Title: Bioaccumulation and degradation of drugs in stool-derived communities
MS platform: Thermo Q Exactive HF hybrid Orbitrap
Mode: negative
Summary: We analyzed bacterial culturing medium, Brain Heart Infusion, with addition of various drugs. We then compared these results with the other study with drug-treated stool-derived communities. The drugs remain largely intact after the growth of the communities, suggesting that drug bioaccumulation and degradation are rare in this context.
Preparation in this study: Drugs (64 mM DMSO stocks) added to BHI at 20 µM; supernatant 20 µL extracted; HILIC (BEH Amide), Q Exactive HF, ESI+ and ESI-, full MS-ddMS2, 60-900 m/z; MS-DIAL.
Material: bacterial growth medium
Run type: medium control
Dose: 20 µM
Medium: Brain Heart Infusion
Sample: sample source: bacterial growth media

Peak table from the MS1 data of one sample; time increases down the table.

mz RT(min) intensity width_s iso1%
181.017 1.98 1.4e5 6 -
255.072 1.99 1.2e6 4 9
477.247 1.99 6.6e5 2 27
61.987 1.99 6.0e5 9 -
313.114 1.99 5.7e5 5 -
283.120 1.99 3.1e5 3 -
439.293 1.99 2.2e5 4 31
381.152 1.99 2.0e5 3 -
149.045 1.99 1.9e5 6 -
182.068 1.99 1.5e5 3 -
225.061 1.99 9.7e5 7 -
231.044 1.99 7.5e5 12 -
285.113 1.99 5.0e5 2 -
456.234 1.99 3.7e5 3 17
325.152 1.99 2.9e5 3 -
219.077 1.99 2.7e5 4 -
363.129 1.99 2.7e5 2 -
378.217 1.99 2.4e5 3 -
198.077 1.99 2.2e5 3 -
296.100 1.99 1.9e5 3 -
522.304 1.99 1.9e5 3 -
187.018 1.99 1.6e5 3 -
312.132 1.99 1.6e5 2 -
62.285 1.99 1.6e5 2 -
62.283 1.99 1.6e5 2 -
169.098 1.99 1.5e5 2 -
227.037 1.99 1.5e5 3 -
411.189 1.99 1.4e5 3 -
405.236 1.99 1.4e5 3 -
349.060 1.99 1.3e5 2 -
158.045 2.00 9.8e5 5 8
338.110 2.00 6.2e5 4 11
202.072 2.00 4.9e5 15 -
368.194 2.00 3.4e5 3 -
71.013 2.00 3.2e5 7 -
414.200 2.00 3.1e5 3 -
464.182 2.00 3.0e5 2 -
98.035 2.00 2.3e5 2 -
345.123 2.00 2.2e5 2 -
250.133 2.00 2.2e5 2 -
271.130 2.00 2.0e5 5 -
404.171 2.00 1.8e5 3 -
722.374 2.00 1.7e5 3 -
438.228 2.00 1.5e5 2 -
431.192 2.00 1.5e5 3 -
271.145 2.00 1.5e5 3 -
287.110 2.00 1.4e5 2 -
123.056 2.00 1.4e5 4 -
96.976 2.00 1.3e5 3 -
186.077 2.00 1.2e5 11 -
184.072 2.01 7.4e5 4 -
275.045 2.01 5.8e5 3 -
242.052 2.01 4.4e5 7 -
367.105 2.01 3.8e5 4 -
298.130 2.01 3.7e5 3 -
590.251 2.01 3.4e5 3 27
213.034 2.01 3.2e5 5 -
114.055 2.01 2.2e5 4 -
275.071 2.01 2.1e5 5 -
143.034 2.01 2.1e5 9 -
530.239 2.01 2.0e5 3 -
388.209 2.01 1.9e5 5 -
163.061 2.01 1.6e5 5 -
393.098 2.01 1.5e5 4 -
241.083 2.01 8.1e5 4 12
411.108 2.01 4.6e5 3 -
399.225 2.01 1.7e5 3 -
306.157 2.02 7.3e5 2 -
625.303 2.02 4.3e5 3 29
198.088 2.02 2.1e5 3 -
157.014 2.02 1.9e5 7 -
471.283 2.03 4.1e5 3 26
150.055 2.03 1.4e5 2 -
214.083 2.03 1.3e6 3 -
357.165 2.03 1.3e6 3 14
279.148 2.03 3.8e5 3 15
343.096 2.03 3.5e5 3 -
60.793 2.03 3.4e5 3 -
60.792 2.03 3.4e5 3 -
372.157 2.03 3.0e5 4 29
458.263 2.03 2.9e5 2 -
244.169 2.03 2.8e5 3 -
299.034 2.03 2.6e5 3 -
397.209 2.03 2.6e5 3 22
311.159 2.03 2.5e5 2 -
248.023 2.03 2.1e5 6 -
306.167 2.03 1.9e5 3 -
195.113 2.03 1.8e5 3 -
199.181 2.03 1.6e5 3 -
316.167 2.04 6.9e5 3 -
582.315 2.04 3.2e5 2 40
690.384 2.04 2.9e5 2 37
493.315 2.04 1.9e5 3 -
450.236 2.04 1.6e5 4 -
78.780 2.04 1.4e5 7 -
340.224 2.05 1.2e6 9 23
887.469 2.05 7.6e5 4 51
346.141 2.05 4.3e5 3 18
399.262 2.05 2.9e5 3 25
354.141 2.05 2.7e5 3 -
